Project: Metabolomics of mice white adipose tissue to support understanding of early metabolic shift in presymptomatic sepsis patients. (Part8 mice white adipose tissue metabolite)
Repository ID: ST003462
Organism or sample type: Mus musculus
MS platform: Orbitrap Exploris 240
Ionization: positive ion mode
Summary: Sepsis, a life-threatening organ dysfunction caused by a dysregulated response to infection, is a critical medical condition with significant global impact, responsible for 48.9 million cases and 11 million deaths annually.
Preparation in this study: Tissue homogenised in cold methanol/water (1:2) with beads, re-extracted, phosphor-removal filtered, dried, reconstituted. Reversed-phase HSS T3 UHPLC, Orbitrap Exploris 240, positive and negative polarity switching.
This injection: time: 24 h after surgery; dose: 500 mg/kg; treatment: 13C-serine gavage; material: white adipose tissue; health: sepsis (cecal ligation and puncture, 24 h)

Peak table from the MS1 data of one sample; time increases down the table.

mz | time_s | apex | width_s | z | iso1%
740.438 | 366 | 6.2e5 | 3 | - | -
377.186 | 366 | 5.9e5 | 3 | - | -
489.266 | 366 | 4.4e5 | 3 | - | -
494.273 | 366 | 4.3e5 | 5 | - | -
372.734 | 366 | 4.0e5 | 3 | - | -
529.346 | 366 | 3.9e5 | 3 | - | -
647.886 | 366 | 3.8e5 | 4 | - | -
304.187 | 366 | 2.7e5 | 3 | - | -
441.259 | 366 | 2.5e5 | 3 | - | -
318.203 | 366 | 2.5e5 | 3 | - | -
549.314 | 366 | 2.2e5 | 3 | - | -
391.236 | 366 | 1.6e5 | 4 | - | -
253.152 | 367 | 1.1e6 | 6 | - | -
690.380 | 367 | 9.2e5 | 4 | 2 | 68
594.843 | 367 | 9.0e5 | 3 | 2 | 70
574.329 | 367 | 7.6e5 | 3 | - | -
274.213 | 367 | 6.4e5 | 3 | - | -
863.510 | 367 | 6.4e5 | 3 | - | -
544.300 | 367 | 5.7e5 | 3 | - | -
740.582 | 367 | 5.6e5 | 3 | - | -
277.118 | 367 | 4.8e5 | 3 | - | -
740.295 | 367 | 4.8e5 | 5 | - | -
698.131 | 367 | 4.7e5 | 2 | - | -
332.218 | 367 | 4.7e5 | 3 | - | -
697.881 | 367 | 4.5e5 | 3 | 2 | 83
461.334 | 367 | 4.4e5 | 2 | - | -
544.551 | 367 | 4.1e5 | 3 | - | -
863.844 | 367 | 4.0e5 | 3 | - | -
589.320 | 367 | 3.9e5 | 3 | - | -
316.127 | 367 | 3.9e5 | 3 | - | -
551.972 | 367 | 3.8e5 | 3 | 3 | 125
740.725 | 367 | 3.1e5 | 3 | - | -
863.341 | 367 | 2.9e5 | 3 | 3 | 194
223.117 | 367 | 2.5e5 | 12 | - | -
742.299 | 367 | 2.4e5 | 3 | - | -
637.851 | 367 | 2.2e5 | 3 | - | -
702.386 | 367 | 1.7e5 | 5 | - | -
223.108 | 368 | 1.2e6 | 3 | - | -
715.640 | 368 | 9.1e5 | 3 | - | -
559.324 | 368 | 8.5e5 | 3 | 2 | 56
451.267 | 368 | 7.9e5 | 5 | - | -
497.277 | 368 | 7.9e5 | 4 | 2 | 62
502.289 | 368 | 7.8e5 | 3 | 2 | 46
779.447 | 368 | 5.9e5 | 3 | - | -
568.338 | 368 | 5.6e5 | 3 | 3 | 95
584.837 | 368 | 5.4e5 | 3 | - | -
584.587 | 368 | 5.2e5 | 3 | 2 | 86
733.400 | 368 | 4.5e5 | 3 | 2 | 46
725.398 | 368 | 4.3e5 | 3 | - | -
715.392 | 368 | 4.2e5 | 5 | - | -
892.517 | 368 | 4.0e5 | 3 | - | -
426.505 | 368 | 3.7e5 | 3 | - | -
331.198 | 368 | 3.4e5 | 5 | - | -
743.934 | 368 | 3.2e5 | 3 | - | -
471.311 | 368 | 3.1e5 | 3 | - | -
222.149 | 368 | 2.8e5 | 3 | - | -
779.781 | 368 | 2.8e5 | 3 | - | -
113.096 | 368 | 2.7e5 | 5 | - | -
433.302 | 368 | 2.5e5 | 3 | - | -
163.977 | 368 | 2.2e5 | 127 | - | -
158.118 | 368 | 2.0e5 | 5 | - | -
185.165 | 368 | 1.8e5 | 5 | - | -
714.351 | 368 | 1.4e6 | 3 | 2 | 72
379.250 | 368 | 8.6e5 | 3 | - | -
419.244 | 368 | 8.3e5 | 3 | - | -
147.121 | 368 | 8.0e5 | 3 | - | -
225.121 | 368 | 5.8e5 | 5 | - | -
671.379 | 368 | 5.4e5 | 3 | - | -
150.058 | 368 | 5.3e5 | 5 | - | -
466.266 | 368 | 5.0e5 | 3 | - | -
285.124 | 368 | 4.8e5 | 3 | - | -
902.518 | 368 | 4.7e5 | 3 | - | -
902.717 | 368 | 4.4e5 | 3 | - | -
570.305 | 368 | 4.2e5 | 3 | - | -
310.140 | 368 | 3.9e5 | 3 | - | -
687.033 | 368 | 3.8e5 | 3 | - | -
902.316 | 368 | 3.7e5 | 3 | - | -
902.920 | 368 | 3.7e5 | 3 | - | -
345.213 | 368 | 3.3e5 | 8 | - | -
635.399 | 368 | 3.3e5 | 3 | - | -
619.373 | 368 | 3.1e5 | 3 | 2 | 95
348.177 | 368 | 2.9e5 | 3 | - | -
733.651 | 368 | 2.8e5 | 3 | - | -
752.437 | 368 | 2.7e5 | 3 | - | -
396.213 | 368 | 1.8e5 | 3 | - | -
276.134 | 369 | 1.3e6 | 3 | 1 | 19
314.181 | 369 | 1.0e6 | 3 | - | -
640.839 | 369 | 9.8e5 | 3 | - | -
320.161 | 369 | 9.2e5 | 3 | - | -
637.354 | 369 | 9.2e5 | 3 | 3 | 92
522.302 | 369 | 8.5e5 | 5 | - | -
297.154 | 369 | 8.0e5 | 2 | - | -
401.251 | 369 | 6.6e5 | 3 | - | -
598.016 | 369 | 6.2e5 | 3 | 3 | 118
620.851 | 369 | 6.1e5 | 3 | 2 | 76
723.393 | 369 | 5.8e5 | 3 | - | -
877.434 | 369 | 5.6e5 | 2 | - | -
501.283 | 369 | 4.8e5 | 3 | - | -
396.716 | 369 | 4.4e5 | 3 | - | -
656.377 | 369 | 4.3e5 | 3 | - | -
685.397 | 369 | 4.2e5 | 3 | - | -
563.796 | 369 | 3.8e5 | 3 | 2 | 68
689.683 | 369 | 3.3e5 | 3 | - | -
614.387 | 369 | 3.0e5 | 3 | - | -
245.091 | 369 | 2.7e5 | 3 | - | -
638.356 | 369 | 2.4e5 | 5 | - | -
388.234 | 370 | 1.6e6 | 3 | - | -
227.079 | 370 | 1.1e6 | 3 | - | -
352.187 | 370 | 1.0e6 | 3 | - | -
146.060 | 370 | 8.6e5 | 3 | - | -
302.207 | 370 | 8.3e5 | 3 | - | -
262.119 | 370 | 8.0e5 | 3 | - | -
387.296 | 370 | 5.0e5 | 5 | - | -
916.730 | 370 | 4.2e5 | 3 | - | -
374.169 | 370 | 4.1e5 | 3 | - | -
305.022 | 370 | 3.5e5 | 3 | - | -
159.092 | 370 | 3.4e5 | 3 | - | -
508.273 | 370 | 3.1e5 | 4 | - | -
445.636 | 370 | 3.0e5 | 7 | 3 | 88
199.058 | 370 | 2.9e5 | 5 | - | -
740.652 | 370 | 2.6e5 | 3 | - | -
400.200 | 370 | 2.4e5 | 4 | - | -
416.250 | 370 | 2.4e5 | 5 | - | -
396.177 | 370 | 2.0e5 | 4 | - | -
667.951 | 370 | 1.8e5 | 5 | - | -
721.410 | 370 | 1.2e6 | 3 | 2 | 75
302.219 | 370 | 8.7e5 | 4 | - | -
554.797 | 370 | 6.7e5 | 3 | - | -
72.081 | 370 | 3.4e5 | 3 | - | -
916.532 | 370 | 2.9e5 | 3 | - | -
545.277 | 370 | 2.9e5 | 3 | - | -
130.086 | 370 | 1.6e5 | 13 | - | -
708.077 | 371 | 1.6e6 | 3 | 3 | 129
247.165 | 371 | 1.3e6 | 3 | - | -
574.617 | 371 | 1.1e6 | 3 | 3 | 87
117.055 | 371 | 9.7e5 | 4 | - | -
531.310 | 371 | 9.5e5 | 3 | 2 | 61
531.560 | 371 | 8.9e5 | 3 | - | -
428.238 | 371 | 6.0e5 | 2 | - | -
546.610 | 371 | 5.2e5 | 4 | - | -
550.332 | 371 | 3.7e5 | 3 | - | -
861.922 | 371 | 2.6e5 | 3 | - | -
259.105 | 372 | 1.0e6 | 3 | - | -
192.069 | 372 | 8.6e5 | 3 | - | -
346.180 | 372 | 7.6e5 | 2 | - | -
144.066 | 372 | 6.6e5 | 3 | - | -
185.128 | 372 | 6.1e5 | 3 | - | -
329.224 | 372 | 4.9e5 | 3 | - | -
214.051 | 372 | 4.9e5 | 3 | - | -
542.320 | 372 | 4.1e5 | 3 | - | -
209.138 | 372 | 4.0e5 | 3 | - | -
499.299 | 372 | 3.2e5 | 3 | - | -
661.638 | 372 | 2.2e5 | 3 | - | -
418.229 | 372 | 1.9e5 | 3 | - | -
639.044 | 372 | 1.4e6 | 3 | - | -
546.180 | 372 | 1.3e6 | 3 | - | -
639.712 | 372 | 1.2e6 | 3 | - | -
636.708 | 372 | 1.2e6 | 3 | - | -
274.176 | 372 | 1.0e6 | 3 | - | -
637.376 | 372 | 9.6e5 | 3 | - | -
547.895 | 372 | 9.5e5 | 3 | - | -
766.650 | 372 | 9.4e5 | 3 | 1 | 40
289.116 | 372 | 8.9e5 | 3 | - | -
548.469 | 372 | 8.7e5 | 3 | - | -
958.562 | 372 | 7.6e5 | 3 | - | -
589.986 | 372 | 6.8e5 | 3 | 3 | 93
764.650 | 372 | 6.8e5 | 3 | - | -
427.256 | 372 | 6.6e5 | 3 | - | -
763.848 | 372 | 6.2e5 | 3 | 1 | 44
958.312 | 372 | 6.1e5 | 3 | 2 | 84
374.872 | 372 | 5.9e5 | 3 | - | -
955.059 | 372 | 5.6e5 | 3 | - | -
561.804 | 372 | 4.7e5 | 3 | 2 | 54
393.727 | 372 | 4.7e5 | 2 | - | -
477.908 | 372 | 3.8e5 | 3 | - | -
478.033 | 372 | 3.6e5 | 3 | - | -
632.373 | 372 | 3.6e5 | 3 | 3 | 101
769.655 | 372 | 2.9e5 | 4 | - | -
766.852 | 373 | 1.4e6 | 3 | - | -
767.052 | 373 | 1.4e6 | 3 | - | -
548.326 | 373 | 1.3e6 | 4 | - | -
546.036 | 373 | 1.3e6 | 3 | - | -
373.245 | 373 | 1.3e6 | 3 | - | -
457.254 | 373 | 1.3e6 | 3 | 3 | 74
767.252 | 373 | 1.1e6 | 3 | - | -
764.248 | 373 | 1.1e6 | 3 | - | -
764.449 | 373 | 9.9e5 | 3 | - | -
546.323 | 373 | 9.7e5 | 4 | - | -
593.345 | 373 | 8.5e5 | 3 | 3 | 88
764.048 | 373 | 8.0e5 | 3 | - | -
305.157 | 373 | 7.5e5 | 3 | - | -
545.893 | 373 | 7.0e5 | 3 | - | -
479.785 | 373 | 6.1e5 | 4 | - | -
641.714 | 373 | 5.5e5 | 3 | - | -
479.660 | 373 | 5.5e5 | 4 | - | -
767.453 | 373 | 5.4e5 | 4 | - | -
402.235 | 373 | 5.2e5 | 3 | - | -
954.809 | 373 | 4.9e5 | 3 | 2 | 75
479.911 | 373 | 4.7e5 | 3 | - | -
569.311 | 373 | 4.2e5 | 5 | 2 | 68
